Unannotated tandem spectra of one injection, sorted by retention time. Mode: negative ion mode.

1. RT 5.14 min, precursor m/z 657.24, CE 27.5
227.04	1
244.99	34
246.06	2
253.16	10
254.02	2
328.99	44
330.01	2
347.08	1
381.13	3
389.32	2
403.03	6
421.07	2
481.25	100
482.30	20
565.13	46
566.24	11

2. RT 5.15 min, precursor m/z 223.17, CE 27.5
83.00	3
137.19	1
140.93	1
177.26	3
178.13	10
179.14	4
187.16	2
203.17	4
205.11	100
223.09	43

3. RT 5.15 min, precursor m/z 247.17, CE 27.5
149.11	6
203.13	100
229.10	2

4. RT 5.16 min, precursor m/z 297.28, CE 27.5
136.98	3
169.09	11
179.02	13
183.06	3
185.13	3
197.08	47
198.08	6
209.19	5
223.25	5
235.25	3
237.09	10
251.22	15
252.28	3
253.29	7
277.29	3
279.12	100
280.27	17
295.17	4

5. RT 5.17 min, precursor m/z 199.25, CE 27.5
181.13	1
199.12	100

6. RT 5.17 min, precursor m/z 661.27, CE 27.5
227.02	1
245.15	7
279.19	3
307.09	6
415.26	2
433.24	100
434.27	17
489.31	9
490.30	2
507.35	24
508.29	4
569.29	11
570.34	2
587.36	1

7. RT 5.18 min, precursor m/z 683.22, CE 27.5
245.06	25
246.12	1
279.21	11
280.30	2
329.05	41
330.05	2
346.97	1
381.08	3
403.06	7
415.15	2
421.12	1
507.32	100
508.32	24
591.26	47
592.34	11

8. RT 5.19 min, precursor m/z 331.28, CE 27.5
152.98	1
279.24	5
313.24	100
314.28	24
331.25	4

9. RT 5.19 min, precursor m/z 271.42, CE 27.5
97.02	4
99.07	6
153.04	2
155.13	19
156.18	3
169.22	1
171.15	3
223.27	1
225.21	100
226.24	18
227.22	3
235.15	16
236.33	3
239.05	1
251.21	20
252.18	7
253.18	22
254.26	4

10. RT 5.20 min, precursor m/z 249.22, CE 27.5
151.06	4
203.12	1
204.09	7
205.16	100
229.07	2
231.15	18
247.24	1

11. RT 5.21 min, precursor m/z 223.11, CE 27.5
96.07	3
141.10	5
150.92	4
151.96	5
166.04	22
167.02	10
176.22	2
177.19	4
178.02	6
179.19	22
191.18	6
195.22	4
202.88	2
203.87	5
205.17	100
207.08	6
208.18	19
223.10	51

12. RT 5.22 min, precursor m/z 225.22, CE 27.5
207.09	5
225.11	100

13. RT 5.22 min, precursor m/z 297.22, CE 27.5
139.18	3
155.18	4
169.96	2
170.98	1
182.95	100
184.02	12
197.00	4
197.99	5
212.04	3
225.19	2
226.05	3
233.17	4
239.02	1
240.06	1
253.22	15
254.26	3
279.27	4
297.12	16

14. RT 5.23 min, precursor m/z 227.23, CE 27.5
96.96	2
208.06	75
209.19	9
227.22	100

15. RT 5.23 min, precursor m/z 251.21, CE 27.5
151.13	2
152.10	4
205.23	13
206.16	100
207.23	6
230.14	1
232.18	12
233.25	2
248.06	6

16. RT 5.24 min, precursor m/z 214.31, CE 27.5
195.21	7
214.15	100

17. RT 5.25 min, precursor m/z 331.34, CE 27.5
313.25	100
314.30	22
331.22	3

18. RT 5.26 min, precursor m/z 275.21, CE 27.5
177.13	13
231.14	100
257.16	6

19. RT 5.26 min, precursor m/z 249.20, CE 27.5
151.16	7
205.16	100
231.03	8

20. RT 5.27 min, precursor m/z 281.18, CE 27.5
80.99	1
83.05	1
97.09	2
99.08	1
111.07	1
141.09	3
169.32	1
191.06	4
224.16	2
236.99	4
238.05	7
245.29	4
252.68	2
262.49	10
263.27	100
264.18	7
267.13	4
281.34	97

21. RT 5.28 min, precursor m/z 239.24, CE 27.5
83.10	1
195.11	1
221.16	19
222.26	3
239.24	100

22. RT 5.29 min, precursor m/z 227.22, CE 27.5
124.96	1
152.94	2
209.17	3
212.04	1
227.11	100

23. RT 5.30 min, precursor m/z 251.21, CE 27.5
83.02	1
205.28	2
215.41	2
231.01	3
233.13	100
234.22	12
251.23	8

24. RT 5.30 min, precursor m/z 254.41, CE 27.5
197.38	7
208.98	1
211.42	4
217.04	1
233.72	16
234.33	26
235.34	11
237.42	3
238.21	12
239.11	4
254.31	100

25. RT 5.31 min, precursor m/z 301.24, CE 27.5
177.08	1
203.25	6
223.21	1
257.17	100
283.29	4

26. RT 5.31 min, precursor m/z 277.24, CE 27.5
82.82	1
177.34	1
179.01	5
191.15	1
205.22	1
233.20	100
234.28	8
241.24	1
257.17	4
259.18	31
260.12	4
261.18	2
275.29	6

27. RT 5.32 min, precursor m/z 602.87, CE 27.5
203.20	6
204.20	1
233.22	2
257.28	36
258.29	2
277.21	95
278.15	8
279.19	2
299.09	1
301.13	100
302.19	13
322.90	3
407.26	1
415.46	2
433.72	2
483.33	1
583.84	1
584.61	1

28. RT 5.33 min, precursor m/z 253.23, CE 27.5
82.90	1
235.16	20
236.06	2
253.23	100

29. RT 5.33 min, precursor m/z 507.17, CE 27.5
152.99	2
225.20	1
226.97	3
253.28	100
279.23	59
280.22	8
329.00	2
365.30	5
389.45	2
403.27	1
417.43	2
421.26	3
449.15	1
463.10	3
464.74	2
475.63	1
488.30	3
489.66	2

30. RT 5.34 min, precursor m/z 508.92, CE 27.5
253.21	100
254.33	10
279.15	2

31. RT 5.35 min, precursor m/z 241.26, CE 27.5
223.22	8
241.29	100

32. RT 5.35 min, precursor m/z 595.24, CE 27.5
223.06	2
241.02	41
242.12	2
279.25	100
280.23	14
315.04	45
316.10	3
333.12	1
415.22	64
416.24	10
433.32	2

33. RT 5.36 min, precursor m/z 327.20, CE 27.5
191.27	9
229.20	3
249.18	2
283.22	100
309.22	1

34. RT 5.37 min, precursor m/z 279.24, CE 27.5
233.32	2
259.23	3
261.19	100
262.28	14
279.31	1

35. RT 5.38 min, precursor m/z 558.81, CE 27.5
329.54	3
335.17	5
427.35	100
428.37	5
457.62	3
458.64	2
469.80	2
495.42	2
499.35	8
501.37	4
513.52	1
515.51	1
519.66	2
525.37	3
529.61	2
539.37	5
540.62	3
543.98	2

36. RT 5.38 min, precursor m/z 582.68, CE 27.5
279.23	100
280.20	11

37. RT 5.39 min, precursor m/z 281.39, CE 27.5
244.32	4
260.26	7
262.19	100
263.26	14

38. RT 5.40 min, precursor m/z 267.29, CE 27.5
94.97	4
109.00	2
125.04	1
168.29	2
181.21	2
197.25	2
221.86	2
223.31	1
249.29	64
250.24	5
252.27	3
267.31	100

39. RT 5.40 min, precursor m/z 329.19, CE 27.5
231.26	8
251.24	3
285.29	100
286.21	3
311.27	5

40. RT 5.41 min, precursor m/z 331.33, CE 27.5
231.33	2
232.31	6
252.29	2
285.53	9
286.30	100
287.34	11
312.52	6
313.28	49
314.34	13
331.19	2

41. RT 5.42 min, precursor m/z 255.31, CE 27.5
237.28	20
238.12	4
255.29	100

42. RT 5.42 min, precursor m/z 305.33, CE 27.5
207.03	4
219.27	2
220.02	1
233.16	3
247.42	1
261.25	100
262.25	19
285.28	7
287.21	40
288.28	7
303.30	6

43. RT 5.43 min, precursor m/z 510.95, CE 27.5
227.18	89
255.13	21
281.49	67
282.32	100
283.18	42
375.13	19
397.37	19
423.16	64
424.56	21
433.16	16
453.44	25
467.35	58
478.56	17
479.69	32
481.38	17
495.38	21
496.51	43
497.53	18

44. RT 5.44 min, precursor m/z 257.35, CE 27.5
237.24	14
238.09	80
239.27	16
257.29	100

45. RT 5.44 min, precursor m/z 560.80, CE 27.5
255.28	5
256.27	2
257.21	1
281.26	14
282.32	3
303.21	1
427.40	100
428.37	31
429.52	11
474.46	3
475.18	1
499.43	1
514.21	1
515.22	1
516.28	2
541.75	2
542.53	1
543.47	1

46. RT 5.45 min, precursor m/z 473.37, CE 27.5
189.02	1
205.10	60
206.14	9
267.12	15
268.24	2
277.30	1
373.26	1
401.36	3
402.30	1
415.12	1
416.23	3
417.32	1
443.31	12
444.34	4
457.32	67
458.35	60
459.43	9
473.30	100

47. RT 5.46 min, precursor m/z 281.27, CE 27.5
97.04	1
169.07	1
182.30	1
183.24	1
245.40	1
261.28	1
263.31	56
264.31	9
281.37	100

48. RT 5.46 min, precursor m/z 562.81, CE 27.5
265.40	13
282.30	39
297.47	83
302.17	38
308.40	22
325.34	100
343.91	24
350.32	19
428.37	20
429.25	84
430.10	18
449.45	31
488.12	13
517.31	17
530.53	15
532.38	27
544.37	17
545.62	16

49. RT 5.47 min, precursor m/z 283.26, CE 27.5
95.01	2
156.18	2
181.53	3
239.01	4
246.24	4
262.26	8
264.24	100
265.37	6
283.31	15

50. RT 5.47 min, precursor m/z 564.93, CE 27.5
281.30	100
282.20	8

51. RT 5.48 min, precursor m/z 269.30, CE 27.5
251.19	34
252.21	2
269.35	100

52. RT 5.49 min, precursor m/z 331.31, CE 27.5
233.16	9
287.27	58
288.33	6
313.28	100
314.26	24
331.30	5

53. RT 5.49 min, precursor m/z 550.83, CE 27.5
237.29	19
281.20	86
282.41	23
326.14	21
327.24	21
364.67	20
419.29	34
478.39	100
489.70	40
500.40	21
504.91	19
507.51	20
518.45	26
520.40	41
531.49	20
532.46	39
533.35	80
536.26	23

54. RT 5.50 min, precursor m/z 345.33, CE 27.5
313.27	100
314.32	15
327.27	1
331.18	4
332.37	1

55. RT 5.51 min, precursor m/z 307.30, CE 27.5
97.01	1
233.23	1
247.19	2
261.26	1
262.36	3
263.39	2
271.33	2
275.28	2
279.12	3
287.26	5
289.27	100
290.26	23
307.30	3

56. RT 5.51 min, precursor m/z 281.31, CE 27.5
83.72	2
190.01	1
222.12	3
234.74	1
237.38	1
244.10	2
245.03	5
248.92	2
254.01	2
263.09	100
264.29	19
281.29	36

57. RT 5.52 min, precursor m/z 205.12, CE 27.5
189.07	4
190.19	1
205.19	100

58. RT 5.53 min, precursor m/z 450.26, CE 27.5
195.97	2
214.05	2
253.15	100
254.17	10

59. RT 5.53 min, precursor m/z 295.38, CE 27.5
169.06	9
188.81	22
211.26	12
222.18	7
236.09	10
237.01	17
239.16	7
241.31	12
251.24	7
267.34	15
277.30	100
278.33	29
279.08	8
280.23	14
281.14	21
282.23	27
293.49	10
295.19	34

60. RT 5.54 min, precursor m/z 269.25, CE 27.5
121.12	2
128.05	3
131.31	2
166.99	2
177.98	1
194.29	2
206.97	1
209.21	4
224.12	3
225.04	3
226.00	3
228.04	2
229.42	1
232.74	2
240.18	1
251.30	43
252.15	6
269.36	100

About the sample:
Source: Rattus norvegicus
Instrument: Thermo Q Exactive Orbitrap
This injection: method: negative mode, reversed phase C18-PFP; material: brain tissue; chromatography: Reversed phase; ACE Excel 2 C18-PFP (100 x 2.1mm, 2um)
Study: Cocaine administration and withdrawal
Repository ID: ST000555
